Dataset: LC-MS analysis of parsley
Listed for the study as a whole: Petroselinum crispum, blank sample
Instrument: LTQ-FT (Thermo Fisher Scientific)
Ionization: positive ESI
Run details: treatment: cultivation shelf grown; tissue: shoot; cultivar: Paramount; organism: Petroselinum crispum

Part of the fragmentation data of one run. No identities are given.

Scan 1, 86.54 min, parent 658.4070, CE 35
237.0902	2
337.3726	17
431.3902	8
517.3835	100
560.5134	3
615.3445	12
639.6551	3
640.5298	62

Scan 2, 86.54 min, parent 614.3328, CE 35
292.0937	9
319.1146	9
335.2189	8
367.3132	9
376.1444	72
377.1230	9
407.2953	8
422.0327	40
425.2198	8
446.4438	14
448.5261	8
449.5419	11
465.9907	13
480.0974	14
481.2798	11
483.2980	16
484.1850	19
497.3985	10
507.5552	9
509.9122	12
532.8074	11
539.3359	19
540.3810	8
545.4632	29
552.5047	10
553.3919	10
554.1993	31
567.7165	24
568.3582	22
569.5218	11
570.4393	16
579.3918	8
581.2748	9
595.3995	83
596.3620	100
597.4730	24

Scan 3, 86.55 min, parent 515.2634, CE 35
253.1633	2
343.2926	2
349.2042	4
367.1191	3
381.3989	2
383.3303	2
385.1270	100
385.8944	4
388.7753	2
414.9327	3
425.6943	2
427.5025	2
430.1738	3
431.4755	3
437.3018	4
441.2950	4
443.3240	3
457.2683	2
469.2922	5
479.4778	3
483.1545	3
496.8731	8
497.5638	21
500.7020	4

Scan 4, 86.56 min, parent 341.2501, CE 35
109.0494	2
121.0863	5
132.9459	2
135.0502	8
173.0851	3
187.1070	2
243.1268	3
245.1658	5
247.1927	9
299.1427	4
305.3497	5
323.2475	100

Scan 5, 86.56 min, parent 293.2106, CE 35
149.0914	4
151.0571	2
161.0293	4
163.1908	3
177.0751	3
209.1957	3
219.1105	17
237.2604	2
247.1549	2
251.1890	2
257.1448	10
265.1397	3
275.1031	100

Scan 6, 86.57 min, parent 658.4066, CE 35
237.1787	2
306.3742	14
337.2886	20
365.3686	3
431.4436	6
517.5003	100
560.6415	3
615.3817	17
640.4241	66

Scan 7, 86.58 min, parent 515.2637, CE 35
214.8757	3
262.9991	3
305.1714	2
309.1799	2
314.1367	2
317.1237	3
319.2683	2
325.1102	5
333.2756	4
349.3115	4
359.3128	4
365.2731	6
367.1011	4
368.8183	3
384.6786	22
385.3012	100
401.2864	2
419.4637	2
430.1108	3
453.6667	3
455.2784	4
469.1742	3
478.9759	5
480.3818	4
496.6870	12
497.4527	30

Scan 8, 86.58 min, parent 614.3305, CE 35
207.0870	14
220.0391	12
291.9415	17
293.0414	15
305.3360	18
349.3411	17
376.1877	50
404.4902	12
417.2664	19
422.0851	31
423.2386	20
437.9922	22
446.4971	22
479.2015	13
483.5569	17
503.4361	20
509.6092	15
510.4867	10
513.9587	17
521.2437	18
523.6351	12
526.7502	12
529.3549	15
544.4553	18
545.5031	28
553.2155	15
568.1323	71
572.5864	12
577.3961	21
579.4798	18
581.5235	12
582.4260	19
595.3173	100
595.9521	45
596.6000	70
597.3954	18

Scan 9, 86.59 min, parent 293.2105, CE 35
124.9963	2
149.0563	4
151.0670	2
161.0147	2
177.1360	3
181.0795	3
205.0771	2
209.1756	2
219.2094	18
239.1528	3
247.2240	2
257.2104	8
265.2611	3
275.1778	100

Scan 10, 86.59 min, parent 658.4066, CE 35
237.2320	3
306.2488	12
307.2146	4
337.3242	20
338.3993	7
431.3906	5
432.4073	4
517.3845	100
518.4374	52
560.5558	2
615.2442	16
616.3478	7
640.4813	53
641.5892	45

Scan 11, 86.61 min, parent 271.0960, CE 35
203.0255	100

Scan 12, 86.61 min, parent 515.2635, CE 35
255.2567	3
262.9908	2
308.9246	4
329.2357	2
331.3197	2
361.3936	3
370.7217	3
383.2984	3
385.1672	100
405.3450	3
423.4684	3
430.2058	2
441.3045	3
443.3101	3
453.4850	2
479.3342	7
496.4195	10
497.4263	27

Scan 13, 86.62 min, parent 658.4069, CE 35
306.3723	10
337.3256	19
378.2543	3
431.3124	8
516.8889	7
517.4965	100
615.4712	16
640.4225	70

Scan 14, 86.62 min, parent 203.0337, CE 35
102.9328	2
130.9999	17
147.0346	42
158.9423	100
175.0532	37
185.0871	2

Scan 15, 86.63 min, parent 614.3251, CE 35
249.2262	7
251.1336	9
307.3488	10
320.9288	13
349.2064	10
369.3172	9
375.0809	7
376.2546	31
387.8714	7
393.4743	13
415.2415	11
422.2371	22
425.3090	8
429.1432	8
435.2810	10
437.9008	11
457.0230	7
479.2640	22
482.8990	18
484.3812	9
503.3542	10
509.4609	7
525.2693	10
527.1397	8
529.5576	13
545.3654	14
553.2951	14
554.3990	17
561.2802	7
567.8102	39
569.4562	12
577.3336	10
579.5595	7
595.3782	74
596.4515	100
597.3596	16

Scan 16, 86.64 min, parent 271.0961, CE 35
203.0194	100

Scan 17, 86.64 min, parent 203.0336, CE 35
131.0540	22
147.0370	41
158.9656	100
175.0531	34
184.9907	3

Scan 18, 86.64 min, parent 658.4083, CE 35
306.3541	9
337.4102	17
378.2090	2
431.4542	6
517.3931	100
615.4560	10
636.5244	3
640.0374	10
640.6662	47

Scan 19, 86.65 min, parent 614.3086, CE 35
221.1272	9
267.1580	12
292.3066	20
311.9433	9
313.3239	11
331.3303	13
339.7249	9
351.2973	8
376.2221	32
377.2183	12
389.3292	14
418.4175	8
422.1317	12
437.9310	9
463.6667	13
479.0958	35
482.5510	11
483.4396	31
509.5317	18
518.2971	13
528.3712	12
529.2590	17
533.3798	12
541.4733	9
545.4344	9
553.4571	13
554.5513	40
561.5388	8
568.4114	25
571.5629	13
577.5160	32
578.3725	24
585.5482	12
595.5092	94
596.4780	100
597.4476	21

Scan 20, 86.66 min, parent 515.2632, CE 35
309.2601	3
315.3212	4
325.1019	3
333.2700	4
336.9635	3
341.1654	3
365.4334	2
385.2874	100
399.3397	4
403.3257	3
405.2590	3
423.4769	9
429.9642	2
454.4633	3
455.2791	5
457.4937	2
469.4506	6
479.1989	2
483.5164	3
496.5294	3
497.3320	32
498.3248	2
506.0494	3

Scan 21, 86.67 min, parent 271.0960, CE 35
203.0069	100

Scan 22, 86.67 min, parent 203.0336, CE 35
131.0790	18
147.0103	37
159.0884	100
174.9804	33

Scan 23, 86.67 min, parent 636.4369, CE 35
207.1266	9
221.0985	11
225.2274	23
233.1196	13
234.1198	7
273.2042	6
277.9211	7
279.2358	9
286.1972	10
289.2176	7
297.2567	10
299.2258	14
312.1329	9
313.3506	6
315.1934	10
339.2213	7
379.4183	7
404.3754	6
432.4853	8
435.2278	7
438.3692	6
447.4069	7
450.3457	9
463.8707	8
490.4073	11
508.6117	7
538.3658	10
549.4988	14
568.8381	8
576.5344	6
582.4825	14
590.0970	10
600.4150	100
617.5317	18
618.4560	66
619.4829	6

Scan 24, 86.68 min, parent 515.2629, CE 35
195.0582	4
213.2591	4
263.1353	4
265.2427	3
275.1410	3
308.2492	3
315.2630	4
322.9824	3
325.2115	2
343.2842	8
353.2565	2
380.3285	3
383.4606	7
384.1915	10
385.2353	100
389.3173	5
403.2440	5
405.0975	3
441.4414	4
452.2810	2
453.3675	2
457.2783	3
459.2069	2
468.2019	5
469.2944	3
470.2273	4
471.5739	4
473.6769	3
479.3415	7
485.3568	3
487.3549	3
491.6637	3
496.4059	21
497.3540	52
498.1942	2
505.8107	3

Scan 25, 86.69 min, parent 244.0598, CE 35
93.9046	6
118.0349	5
128.0960	8
132.0722	5
143.1361	7
144.9737	12
155.0982	4
159.0236	16
162.1263	9
165.9031	8
169.0318	5
173.1743	16
174.1064	9
175.0084	5
179.8730	7
180.7869	4
184.1638	7
186.1272	21
187.0023	21
188.2117	7
198.1087	21
199.9692	7
201.1196	17
202.0762	6
202.8337	18
209.1165	23
212.2151	7
214.7874	18
216.0429	37
220.8323	12
224.1371	24
225.9960	100
227.0940	35
228.1645	12
229.1227	27
230.2517	9

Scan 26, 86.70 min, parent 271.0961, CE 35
203.0065	100

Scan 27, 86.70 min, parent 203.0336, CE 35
130.9430	21
147.0225	50
159.0548	100
174.9716	42

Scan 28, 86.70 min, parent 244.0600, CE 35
77.0065	8
86.0033	5
94.9945	14
95.8932	7
106.1264	13
119.0487	7
120.0283	7
123.0349	10
131.0983	12
158.1584	12
160.0070	18
170.1484	14
171.0994	10
173.1142	28
174.1272	6
181.9484	6
184.1881	12
185.1516	47
187.0678	26
188.0645	16
192.9838	6
197.1155	9
198.0276	12
199.0048	9
200.0473	35
201.1997	63
202.9416	47
212.1634	14
215.0019	23
216.2054	44
224.2483	16
225.1306	15
226.1200	100
227.0556	54
229.2493	59
233.0810	10

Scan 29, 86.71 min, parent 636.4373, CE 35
209.0458	10
221.0667	11
223.1810	9
225.0435	21
233.1476	9
237.2134	8
249.2936	10
261.2677	9
273.2037	9
277.2581	7
285.1313	9
286.2432	14
287.2176	17
289.1816	11
297.1992	8
311.2325	8
315.3235	15
337.3372	7
347.2993	9
365.3702	7
376.3015	8
379.2999	9
432.3130	7
489.9584	9
490.5602	9
500.2369	10
508.4648	9
520.2751	8
538.5115	19
549.4354	15
581.8882	7
582.5621	18
589.4394	7
600.3621	100
617.3599	22
618.2832	76

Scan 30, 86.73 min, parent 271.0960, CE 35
202.9941	100

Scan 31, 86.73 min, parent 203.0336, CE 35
116.9635	2
118.9913	3
131.0363	20
147.0280	40
158.9951	100
174.9964	27

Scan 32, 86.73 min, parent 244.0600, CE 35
104.0169	5
111.0041	15
111.9541	6
120.9794	9
144.0264	10
145.9499	12
147.0973	10
149.1227	7
155.1485	7
159.1480	7
160.0784	12
161.1010	8
169.0117	23
173.0709	9
174.1613	28
184.2081	17
188.1279	23
196.9941	9
198.1793	21
199.9492	12
201.0603	7
202.1524	48
203.0017	24
211.2153	8
212.8225	7
216.0075	100
221.0053	8
226.1988	79
226.9963	68
228.1126	7
229.1237	19
230.0820	23
231.8445	14
236.1489	9
237.1302	5
238.0627	17

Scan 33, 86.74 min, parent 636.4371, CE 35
197.1518	8
209.2048	12
225.1276	29
233.2106	21
249.1892	10
259.2312	8
284.2833	8
285.2315	18
286.3047	10
287.1580	11
309.2609	8
312.1699	8
315.1733	8
365.4135	11
379.3773	10
429.3734	12
432.4220	14
453.0435	9
490.2977	25
500.5239	26
508.3747	19
520.4616	8
524.5129	14
538.1230	15
549.5449	9
564.3864	11
568.5081	14
582.4958	22
585.5421	10
599.8083	21
600.5358	100
603.8416	10
613.5806	9
617.5317	41
618.4893	72
619.2664	10

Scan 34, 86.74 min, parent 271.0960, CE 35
203.1217	58
204.0017	100
250.9045	3

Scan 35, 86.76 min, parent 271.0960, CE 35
203.0079	100

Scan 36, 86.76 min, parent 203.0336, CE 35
131.0247	22
147.0210	42
159.0874	100
175.0759	36

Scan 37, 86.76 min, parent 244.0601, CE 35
80.9560	14
106.8792	5
117.0170	15
123.8809	12
129.9382	8
131.1117	11
153.1405	14
155.1306	20
156.1006	7
159.1408	24
160.1445	21
162.0695	10
167.1390	8
173.0542	6
174.0828	7
176.1227	14
183.0328	14
184.0642	7
185.2231	7
187.1258	21
188.1173	39
197.9942	38
201.2203	17
202.1248	42
203.0488	73
208.0581	12
209.1375	20
213.9810	5
215.8053	67
217.1581	5
225.1917	6
226.1697	100
227.2674	27
228.1469	9
229.2801	32
230.1580	9

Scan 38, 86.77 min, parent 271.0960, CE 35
203.0984	53
204.0032	100
251.0122	2

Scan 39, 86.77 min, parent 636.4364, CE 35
207.2453	9
209.1958	13
221.1099	30
225.1762	20
249.2515	10
264.2074	9
285.2791	30
287.2574	16
289.3016	15
290.3541	10
300.2636	10
307.3063	11
311.3292	13
312.3697	17
335.6630	10
341.1124	17
342.9952	10
367.3201	13
372.2488	9
386.3758	10
414.6680	9
432.2659	12
444.4307	10
450.2097	9
490.4032	12
501.1843	10
509.3785	9
535.6271	10
538.3187	32
549.4235	15
568.3663	12
582.4241	32
599.5492	18
600.5815	100
617.5204	50
618.4061	83

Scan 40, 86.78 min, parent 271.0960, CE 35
203.0074	100
250.5804	2
